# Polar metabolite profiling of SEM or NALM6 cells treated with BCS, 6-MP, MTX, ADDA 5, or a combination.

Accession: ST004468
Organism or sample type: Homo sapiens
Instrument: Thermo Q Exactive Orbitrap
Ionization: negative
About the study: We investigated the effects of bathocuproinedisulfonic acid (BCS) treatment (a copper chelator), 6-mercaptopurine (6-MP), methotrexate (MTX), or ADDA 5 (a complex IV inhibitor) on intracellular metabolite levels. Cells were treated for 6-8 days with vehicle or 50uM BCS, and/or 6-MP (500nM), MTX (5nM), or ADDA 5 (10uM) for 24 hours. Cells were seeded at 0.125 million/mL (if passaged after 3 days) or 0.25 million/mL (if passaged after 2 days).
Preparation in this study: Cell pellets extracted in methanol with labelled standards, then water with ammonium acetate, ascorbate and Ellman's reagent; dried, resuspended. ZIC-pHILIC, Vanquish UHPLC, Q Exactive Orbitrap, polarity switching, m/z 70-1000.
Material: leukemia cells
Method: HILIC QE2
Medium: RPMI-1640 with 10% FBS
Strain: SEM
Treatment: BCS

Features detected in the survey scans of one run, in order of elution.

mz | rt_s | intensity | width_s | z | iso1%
531.116 | 457 | 5.1e5 | 13 | 1 | 22
300.019 | 457 | 1.6e5 | 17 | - | -
167.006 | 457 | 9.4e5 | 50 | - | -
374.078 | 457 | 8.2e5 | 12 | - | -
189.022 | 457 | 3.4e5 | 12 | - | -
214.037 | 457 | 2.6e5 | 15 | - | -
74.025 | 457 | 2.3e5 | 56 | - | -
169.063 | 457 | 1.6e5 | 13 | - | -
563.108 | 457 | 1.3e5 | 29 | - | -
319.047 | 458 | 4.8e5 | 14 | - | -
261.043 | 458 | 1.7e5 | 18 | - | -
295.067 | 458 | 1.4e5 | 26 | - | -
479.085 | 458 | 4.8e5 | 22 | 1 | 15
277.037 | 458 | 4.1e5 | 13 | - | -
474.087 | 458 | 2.7e5 | 16 | - | -
232.052 | 458 | 2.0e5 | 13 | - | -
199.037 | 458 | 1.6e5 | 18 | - | -
477.089 | 458 | 1.5e5 | 15 | - | -
96.009 | 458 | 1.4e5 | 6 | - | -
322.059 | 458 | 1.3e5 | 22 | - | -
617.072 | 458 | 1.3e5 | 4 | - | -
593.118 | 458 | 1.3e5 | 14 | - | -
530.120 | 458 | 1.3e5 | 15 | - | -
365.036 | 460 | 1.8e5 | 28 | - | -
233.048 | 460 | 8.3e5 | 14 | 1 | 9
453.089 | 460 | 3.5e5 | 18 | - | -
151.998 | 460 | 2.7e5 | 6 | - | -
325.067 | 460 | 1.7e5 | 19 | - | -
213.079 | 460 | 1.6e5 | 34 | - | -
93.035 | 460 | 1.5e5 | 10 | - | -
428.078 | 460 | 1.4e5 | 16 | - | -
129.094 | 460 | 1.3e5 | 24 | - | -
320.043 | 461 | 1.5e6 | 15 | - | -
323.043 | 461 | 9.1e5 | 16 | 1 | 10
322.047 | 461 | 2.5e5 | 14 | - | -
476.086 | 461 | 7.6e5 | 17 | - | -
407.064 | 461 | 2.8e5 | 28 | - | -
475.089 | 461 | 2.6e5 | 17 | - | -
404.045 | 461 | 2.3e5 | 26 | - | -
437.075 | 461 | 2.0e5 | 12 | - | -
303.052 | 461 | 1.7e5 | 21 | - | -
137.026 | 461 | 1.6e5 | 40 | - | -
478.088 | 461 | 1.5e5 | 19 | - | -
418.068 | 463 | 1.8e5 | 12 | - | -
162.042 | 463 | 1.4e6 | 46 | - | -
243.051 | 463 | 1.3e6 | 33 | 1 | 12
113.026 | 463 | 6.5e5 | 46 | - | -
419.065 | 463 | 5.9e5 | 12 | - | -
183.031 | 463 | 5.0e5 | 40 | - | -
575.107 | 463 | 4.2e5 | 13 | 1 | 27
185.988 | 463 | 2.7e5 | 53 | - | -
127.042 | 463 | 1.9e5 | 41 | - | -
449.058 | 463 | 1.4e5 | 9 | - | -
306.064 | 463 | 1.4e5 | 9 | - | -
353.993 | 463 | 1.3e5 | 13 | - | -
574.111 | 463 | 1.3e5 | 12 | - | -
549.987 | 464 | 2.5e5 | 19 | 1 | 28
256.237 | 464 | 1.8e5 | 117 | - | -
233.031 | 464 | 1.5e6 | 18 | - | -
304.048 | 464 | 6.1e5 | 19 | - | -
71.014 | 464 | 5.5e5 | 26 | - | -
286.057 | 464 | 3.6e5 | 18 | - | -
225.041 | 464 | 2.4e5 | 29 | - | -
375.058 | 464 | 2.2e5 | 13 | - | -
316.068 | 464 | 1.9e5 | 15 | - | -
347.043 | 464 | 1.7e5 | 25 | - | -
167.036 | 464 | 1.6e5 | 31 | - | -
118.052 | 464 | 1.5e5 | 13 | - | -
344.063 | 464 | 1.5e5 | 15 | - | -
232.064 | 464 | 1.4e5 | 13 | - | -
503.084 | 465 | 1.5e5 | 18 | - | -
201.041 | 466 | 1.3e6 | 47 | 1 | 12
118.016 | 466 | 1.0e6 | 40 | - | -
189.053 | 466 | 5.8e5 | 37 | - | -
294.083 | 466 | 5.3e5 | 16 | 1 | 12
398.058 | 466 | 3.5e5 | 31 | 1 | 21
486.111 | 466 | 3.1e5 | 14 | - | -
130.011 | 466 | 1.8e5 | 12 | - | -
213.041 | 466 | 1.8e5 | 34 | - | -
409.026 | 466 | 1.5e5 | 13 | - | -
259.046 | 467 | 1.5e6 | 22 | - | -
191.040 | 467 | 1.5e6 | 31 | - | -
131.019 | 467 | 1.1e6 | 13 | - | -
230.067 | 467 | 4.7e5 | 46 | - | -
405.048 | 467 | 3.4e5 | 25 | - | -
151.998 | 467 | 3.3e5 | 7 | - | -
98.025 | 467 | 2.9e5 | 59 | - | -
523.075 | 467 | 2.9e5 | 19 | - | -
425.058 | 467 | 2.7e5 | 12 | - | -
155.036 | 467 | 1.8e5 | 43 | - | -
157.015 | 467 | 1.8e5 | 21 | - | -
505.065 | 468 | 5.6e5 | 16 | 1 | 21
291.008 | 468 | 4.0e5 | 20 | - | -
410.047 | 468 | 1.5e5 | 23 | - | -
504.082 | 469 | 3.4e5 | 16 | 1 | 21
221.031 | 469 | 2.1e5 | 6 | - | -
407.048 | 469 | 1.7e5 | 29 | - | -
234.034 | 469 | 1.5e5 | 18 | - | -
217.017 | 469 | 1.4e5 | 15 | - | -
520.076 | 469 | 1.4e5 | 19 | - | -
245.044 | 469 | 1.2e5 | 11 | - | -
192.052 | 470 | 1.1e6 | 21 | - | -
381.079 | 470 | 5.8e5 | 19 | - | -
224.003 | 470 | 2.2e5 | 14 | - | -
228.052 | 470 | 2.1e5 | 16 | - | -
135.946 | 470 | 1.5e5 | 29 | - | -
433.044 | 470 | 1.4e5 | 15 | - | -
260.049 | 470 | 1.4e5 | 21 | - | -
95.980 | 470 | 1.3e5 | 10 | - | -
485.127 | 471 | 3.6e5 | 16 | 1 | 21
364.052 | 471 | 2.7e5 | 22 | - | -
350.073 | 471 | 2.4e5 | 19 | - | -
494.097 | 471 | 1.6e5 | 15 | 1 | 37
406.044 | 472 | 1.2e6 | 33 | - | -
80.965 | 472 | 7.7e5 | 60 | - | -
331.048 | 472 | 4.4e5 | 24 | - | -
389.053 | 472 | 4.2e5 | 19 | - | -
229.036 | 472 | 3.8e5 | 17 | - | -
424.054 | 472 | 3.6e5 | 21 | - | -
100.040 | 472 | 3.4e5 | 38 | - | -
408.047 | 472 | 3.4e5 | 21 | - | -
422.004 | 472 | 3.3e5 | 25 | - | -
110.026 | 472 | 2.9e5 | 73 | - | -
616.088 | 472 | 2.3e5 | 23 | 1 | 27
294.994 | 472 | 1.8e5 | 21 | - | -
306.083 | 472 | 1.5e5 | 22 | - | -
216.052 | 472 | 1.5e5 | 38 | - | -
423.071 | 472 | 1.4e5 | 16 | - | -
288.073 | 472 | 1.4e5 | 16 | - | -
168.031 | 472 | 1.2e5 | 25 | - | -
262.057 | 473 | 9.7e5 | 21 | - | -
382.063 | 473 | 5.3e5 | 21 | - | -
357.094 | 473 | 5.0e5 | 18 | 1 | 16
325.998 | 473 | 3.0e5 | 13 | - | -
403.061 | 473 | 1.7e6 | 24 | 1 | 20
390.049 | 473 | 1.5e6 | 19 | 1 | 15
131.019 | 473 | 1.4e6 | 10 | - | -
192.041 | 473 | 2.9e5 | 31 | - | -
421.043 | 473 | 2.5e5 | 15 | - | -
272.089 | 473 | 2.3e5 | 19 | - | -
251.998 | 473 | 2.2e5 | 15 | - | -
81.046 | 473 | 1.9e5 | 43 | - | -
392.064 | 473 | 1.7e5 | 15 | - | -
200.105 | 473 | 1.3e5 | 6 | - | -
404.029 | 473 | 1.3e5 | 9 | - | -
305.051 | 474 | 8.5e5 | 28 | - | -
377.073 | 474 | 4.9e5 | 16 | 1 | 11
403.033 | 474 | 2.2e5 | 17 | - | -
342.045 | 474 | 1.7e5 | 27 | - | -
409.044 | 475 | 1.2e6 | 21 | - | -
168.014 | 475 | 6.5e5 | 53 | 1 | 18
234.062 | 475 | 6.2e5 | 20 | - | -
159.031 | 475 | 4.9e5 | 28 | - | -
130.020 | 475 | 2.2e5 | 19 | - | -
126.021 | 475 | 2.0e5 | 65 | - | -
253.093 | 475 | 1.3e5 | 15 | - | -
229.987 | 476 | 1.4e6 | 3 | - | -
260.993 | 476 | 1.4e6 | 3 | - | -
276.988 | 476 | 1.3e6 | 3 | - | -
362.994 | 476 | 7.3e5 | 3 | - | -
426.938 | 476 | 5.8e5 | 3 | - | -
625.951 | 476 | 5.7e5 | 3 | - | -
408.060 | 476 | 5.5e5 | 17 | - | -
273.977 | 476 | 5.5e5 | 6 | - | -
332.063 | 476 | 5.0e5 | 3 | 1 | 16
275.980 | 476 | 4.7e5 | 4 | - | -
350.976 | 476 | 3.5e5 | 3 | - | -
416.948 | 476 | 2.5e5 | 7 | - | -
427.054 | 476 | 2.4e5 | 15 | - | -
249.043 | 476 | 2.0e5 | 12 | - | -
426.071 | 476 | 1.8e5 | 7 | - | -
319.078 | 476 | 1.8e5 | 10 | - | -
245.016 | 476 | 1.6e5 | 3 | - | -
151.998 | 476 | 3.5e5 | 9 | - | -
218.031 | 476 | 3.3e5 | 37 | - | -
132.020 | 476 | 2.9e5 | 28 | - | -
132.032 | 476 | 2.4e5 | 37 | - | -
364.069 | 476 | 2.3e5 | 13 | - | -
189.005 | 476 | 2.0e5 | 45 | - | -
460.092 | 476 | 1.8e5 | 19 | - | -
93.035 | 476 | 1.5e5 | 23 | - | -
124.024 | 476 | 1.3e5 | 40 | - | -
401.057 | 478 | 3.8e5 | 32 | - | -
330.047 | 478 | 2.8e5 | 16 | - | -
227.068 | 478 | 2.0e5 | 13 | - | -
578.931 | 478 | 1.7e5 | 13 | - | -
226.019 | 478 | 1.6e5 | 33 | - | -
382.080 | 478 | 1.6e5 | 10 | - | -
466.101 | 478 | 1.5e5 | 12 | - | -
388.089 | 478 | 1.3e5 | 12 | - | -
400.073 | 478 | 1.2e5 | 20 | - | -
399.090 | 479 | 1.2e5 | 15 | - | -
86.025 | 479 | 8.0e5 | 31 | - | -
477.070 | 479 | 6.8e5 | 11 | 1 | 17
361.058 | 479 | 5.5e5 | 10 | - | -
287.052 | 479 | 4.9e5 | 17 | - | -
276.041 | 479 | 3.2e5 | 12 | 1 | 25
334.058 | 479 | 2.7e5 | 13 | - | -
164.058 | 479 | 2.3e5 | 16 | - | -
232.047 | 479 | 2.3e5 | 22 | - | -
